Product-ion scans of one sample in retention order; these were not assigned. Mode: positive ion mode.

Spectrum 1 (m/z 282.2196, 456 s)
-----
{97.0863, 0.027}
{102.0906, 0.024}
{134.0959, 0.593}
{135.0970, 0.036}
{175.1069, 0.025}
{193.0759, 0.024}
{210.1284, 0.153}
{211.1004, 0.030}
{211.1358, 0.247}
{220.0614, 0.025}
{243.0709, 0.029}
{243.1222, 0.047}
{282.2191, 1.000}
-----

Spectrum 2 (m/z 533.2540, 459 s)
-----
{487.2408, 0.044}
{500.2188, 0.081}
{501.2224, 0.044}
{505.2562, 0.093}
{515.2420, 1.000}
{516.2459, 0.334}
{517.2535, 0.050}
{533.2519, 0.650}
-----

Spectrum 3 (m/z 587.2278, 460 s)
-----
{455.2253, 0.045}
{456.2264, 0.037}
{482.2084, 0.077}
{483.2155, 0.176}
{484.2216, 0.102}
{487.2153, 0.038}
{500.2208, 0.055}
{511.2126, 0.212}
{512.2150, 0.063}
{527.2087, 0.137}
{528.2131, 0.072}
{543.2373, 0.150}
{544.2382, 0.058}
{587.2280, 1.000}
-----

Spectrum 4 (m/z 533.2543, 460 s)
-----
{251.1538, 0.045}
{476.2148, 0.043}
{486.1988, 0.043}
{500.2125, 0.143}
{501.2245, 0.049}
{505.2600, 0.089}
{515.2432, 1.000}
{516.2454, 0.511}
{517.2538, 0.087}
{518.2268, 0.045}
{533.2537, 0.877}
-----

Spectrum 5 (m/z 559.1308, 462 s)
-----
{223.0640, 0.093}
{224.0640, 0.047}
{225.0462, 0.060}
{226.0415, 0.039}
{227.0385, 0.046}
{285.0072, 0.051}
{287.0103, 0.031}
{299.0577, 0.029}
{300.0630, 0.035}
{301.0558, 0.070}
{356.0684, 0.038}
{357.0670, 0.071}
{358.0653, 0.020}
{559.1304, 1.000}
-----

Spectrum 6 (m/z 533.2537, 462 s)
-----
{223.0634, 0.102}
{225.0380, 0.057}
{285.0092, 0.099}
{355.0713, 0.076}
{471.2540, 0.053}
{486.1985, 0.059}
{487.2456, 0.049}
{500.2170, 0.122}
{501.2285, 0.059}
{505.2556, 0.109}
{515.2461, 1.000}
{516.2467, 0.382}
{517.2466, 0.153}
{533.2517, 0.773}
-----

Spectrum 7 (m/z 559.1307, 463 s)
-----
{223.0599, 0.114}
{224.0698, 0.044}
{225.0373, 0.094}
{225.0595, 0.084}
{226.0412, 0.055}
{227.0393, 0.046}
{283.0468, 0.045}
{285.0101, 0.053}
{286.0112, 0.059}
{287.0061, 0.118}
{288.0078, 0.047}
{301.0606, 0.157}
{356.0745, 0.067}
{559.1293, 1.000}
-----

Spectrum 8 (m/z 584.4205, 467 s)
-----
{143.0870, 0.615}
{157.1023, 0.666}
{159.1179, 0.524}
{183.1143, 0.712}
{195.1150, 0.527}
{197.1323, 0.600}
{199.1496, 0.521}
{209.1328, 0.732}
{221.1269, 0.599}
{223.1410, 0.484}
{261.1615, 0.742}
{275.1811, 0.547}
{511.2137, 1.000}
{543.2454, 0.560}
-----

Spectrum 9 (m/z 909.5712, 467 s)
-----
{184.0734, 0.038}
{343.7759, 0.031}
{413.2195, 0.038}
{431.3077, 0.038}
{441.2295, 0.050}
{459.3055, 0.369}
{460.3071, 0.103}
{461.3052, 0.030}
{473.2514, 0.095}
{501.2452, 0.141}
{849.5490, 0.160}
{850.5588, 0.070}
{851.5590, 0.037}
{909.5716, 1.000}
-----

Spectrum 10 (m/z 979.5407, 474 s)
-----
{331.2289, 0.012}
{332.2352, 0.010}
{347.0920, 0.014}
{359.2603, 0.011}
{360.2584, 0.016}
{405.1336, 0.018}
{515.2605, 0.015}
{677.3166, 0.115}
{678.3213, 0.044}
{705.3464, 0.097}
{706.3508, 0.028}
{707.3518, 0.012}
{817.4849, 0.018}
{979.5422, 1.000}
-----

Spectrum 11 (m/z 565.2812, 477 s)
-----
{145.0890, 0.106}
{147.0863, 0.093}
{183.1140, 0.144}
{221.1446, 0.099}
{223.1541, 0.099}
{310.3054, 0.098}
{476.2609, 0.106}
{477.2189, 0.130}
{478.2577, 0.101}
{487.2665, 0.117}
{503.2264, 0.095}
{551.2653, 0.093}
{563.2805, 0.106}
{565.2812, 1.000}
-----

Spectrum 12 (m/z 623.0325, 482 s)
-----
{289.9443, 0.066}
{331.9549, 0.127}
{351.9579, 0.095}
{353.9536, 0.067}
{393.9711, 0.275}
{413.9770, 0.133}
{415.9738, 0.137}
{455.9865, 0.226}
{475.9941, 0.248}
{477.9893, 0.480}
{540.0052, 1.000}
{541.0170, 0.107}
{558.0182, 0.349}
{623.0326, 0.919}
-----

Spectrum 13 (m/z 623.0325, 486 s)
-----
{289.9408, 0.079}
{331.9526, 0.143}
{351.9606, 0.082}
{393.9689, 0.234}
{413.9738, 0.215}
{415.9679, 0.132}
{455.9869, 0.220}
{457.9823, 0.095}
{475.9925, 0.207}
{477.9872, 0.434}
{540.0043, 1.000}
{541.0071, 0.096}
{558.0154, 0.347}
{623.0309, 0.852}
-----

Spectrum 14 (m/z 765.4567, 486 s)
-----
{125.0018, 0.039}
{129.0542, 0.037}
{177.1258, 0.047}
{184.0728, 0.548}
{204.0652, 0.063}
{243.0805, 0.062}
{469.2889, 0.059}
{489.2455, 0.057}
{491.2561, 0.274}
{492.2586, 0.091}
{515.2564, 0.231}
{516.2567, 0.080}
{517.2964, 0.048}
{765.4523, 1.000}
-----

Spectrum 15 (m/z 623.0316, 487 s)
-----
{289.9394, 0.075}
{292.9186, 0.071}
{329.9546, 0.071}
{331.9493, 0.133}
{351.9524, 0.089}
{393.9695, 0.255}
{413.9708, 0.162}
{415.9670, 0.101}
{455.9808, 0.247}
{475.9895, 0.306}
{477.9851, 0.320}
{540.0025, 1.000}
{541.0001, 0.082}
{558.0111, 0.355}
-----

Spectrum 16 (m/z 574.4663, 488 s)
-----
{104.1056, 1.000}
{105.0896, 0.043}
{132.1018, 0.203}
{161.0885, 0.047}
{176.0662, 0.044}
{184.8855, 0.055}
{196.1435, 0.045}
{310.0744, 0.053}
{336.1026, 0.043}
{571.4288, 0.076}
{572.0483, 0.047}
{572.4218, 0.052}
{574.4728, 0.856}
-----

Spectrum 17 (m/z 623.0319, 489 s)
-----
{289.9418, 0.097}
{331.9499, 0.120}
{351.9607, 0.068}
{393.9705, 0.238}
{413.9758, 0.139}
{415.9740, 0.163}
{455.9873, 0.210}
{457.9815, 0.057}
{475.9917, 0.210}
{477.9881, 0.401}
{540.0051, 1.000}
{541.0074, 0.140}
{558.0150, 0.305}
{623.0323, 0.724}
-----

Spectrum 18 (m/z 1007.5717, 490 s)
-----
{162.1326, 0.040}
{162.8963, 0.034}
{203.1665, 0.028}
{284.8134, 0.046}
{298.1260, 0.027}
{358.7419, 0.033}
{360.2706, 0.038}
{679.3323, 0.087}
{705.3410, 0.089}
{706.3450, 0.041}
{731.3516, 0.093}
{845.5207, 0.048}
{846.5333, 0.036}
{1007.5707, 1.000}
-----

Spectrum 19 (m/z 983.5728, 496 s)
-----
{97.0306, 0.043}
{130.0585, 0.039}
{149.0866, 0.042}
{268.2090, 0.043}
{272.1360, 0.036}
{439.3426, 0.036}
{681.3394, 0.212}
{682.3119, 0.039}
{682.3630, 0.040}
{705.3327, 0.065}
{706.3613, 0.040}
{980.5492, 0.047}
{981.5657, 0.044}
{983.5658, 1.000}
-----

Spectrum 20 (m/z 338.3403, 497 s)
-----
{102.0924, 0.071}
{121.0283, 0.041}
{149.0206, 0.080}
{172.1670, 0.060}
{184.8866, 0.062}
{256.2625, 1.000}
{257.2689, 0.175}
{338.3423, 0.144}
-----

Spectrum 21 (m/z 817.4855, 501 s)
-----
{243.0815, 0.045}
{359.2514, 0.013}
{515.2598, 0.291}
{516.2623, 0.084}
{517.2590, 0.012}
{543.2910, 0.224}
{544.2932, 0.069}
{545.2989, 0.012}
{817.4850, 1.000}
-----

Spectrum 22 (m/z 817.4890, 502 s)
-----
{97.0300, 0.015}
{185.0428, 0.013}
{243.0799, 0.051}
{515.2589, 0.334}
{516.2632, 0.083}
{517.2686, 0.021}
{543.2900, 0.255}
{544.2932, 0.096}
{545.2963, 0.020}
{817.4852, 1.000}
-----

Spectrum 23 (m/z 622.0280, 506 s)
-----
{289.9417, 0.011}
{331.9529, 0.018}
{333.9495, 0.010}
{393.9707, 0.032}
{413.9787, 0.020}
{415.9735, 0.019}
{455.9856, 0.027}
{457.9835, 0.011}
{475.9935, 0.037}
{477.9898, 0.056}
{540.0082, 0.136}
{541.0106, 0.022}
{558.0153, 0.059}
{622.0304, 1.000}
-----

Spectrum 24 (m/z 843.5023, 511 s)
-----
{131.0348, 0.053}
{161.1308, 0.062}
{183.1156, 0.060}
{184.0730, 0.190}
{190.9047, 0.049}
{243.0867, 0.103}
{342.7737, 0.067}
{515.2578, 0.422}
{516.2613, 0.178}
{517.2786, 0.053}
{569.3065, 0.294}
{570.3309, 0.047}
{615.4224, 0.061}
{843.5045, 1.000}
-----

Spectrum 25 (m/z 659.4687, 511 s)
-----
{117.0763, 0.335}
{155.0893, 0.352}
{157.1119, 0.369}
{171.1173, 0.369}
{197.1282, 0.472}
{230.1484, 0.335}
{239.1542, 0.398}
{326.1745, 0.403}
{500.4822, 0.744}
{571.2078, 0.517}
{579.2115, 0.505}
{639.2407, 0.841}
{657.2441, 1.000}
{657.3415, 0.398}
-----

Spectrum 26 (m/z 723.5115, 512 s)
-----
{108.0818, 0.017}
{179.1639, 0.015}
{179.1820, 0.016}
{203.1598, 0.017}
{257.2253, 0.021}
{274.2578, 0.024}
{366.3018, 0.026}
{609.4295, 0.015}
{661.5088, 0.051}
{662.5031, 0.021}
{663.4963, 0.036}
{720.4692, 0.019}
{721.5091, 0.020}
{723.5133, 1.000}
-----

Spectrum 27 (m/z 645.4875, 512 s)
-----
{149.0967, 0.057}
{171.0827, 0.065}
{189.0169, 0.073}
{196.1040, 0.056}
{231.0706, 0.061}
{236.1550, 0.065}
{277.1977, 0.074}
{282.0787, 0.057}
{325.1207, 0.060}
{325.2327, 0.057}
{337.1739, 0.058}
{354.9701, 0.065}
{376.0920, 0.056}
{645.4877, 1.000}
-----

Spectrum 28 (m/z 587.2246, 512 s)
-----
{109.0981, 0.059}
{455.2166, 0.070}
{482.2216, 0.056}
{483.2122, 0.231}
{484.2231, 0.135}
{485.2314, 0.079}
{487.2007, 0.068}
{500.2200, 0.108}
{511.2153, 0.194}
{512.2139, 0.155}
{528.2027, 0.064}
{543.2303, 0.121}
{558.0148, 0.134}
{587.2230, 1.000}
-----

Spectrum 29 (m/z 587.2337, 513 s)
-----
{455.2188, 0.387}
{482.1938, 0.557}
{483.2050, 0.560}
{484.1876, 0.328}
{484.2188, 0.789}
{496.1754, 0.328}
{509.1803, 0.378}
{511.2080, 1.000}
{512.1889, 0.378}
{514.1978, 0.399}
{527.2026, 0.613}
{543.2244, 0.443}
{544.2025, 0.319}
{557.9821, 0.539}
-----

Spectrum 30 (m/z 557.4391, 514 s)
-----
{121.1020, 0.022}
{127.0394, 0.022}
{184.8859, 0.037}
{209.1145, 0.015}
{226.1627, 0.020}
{252.0881, 0.015}
{284.8133, 0.022}
{557.4346, 1.000}
-----

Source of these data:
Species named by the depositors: Coral
MS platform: Q Exactive
Dataset: Coral Organelles
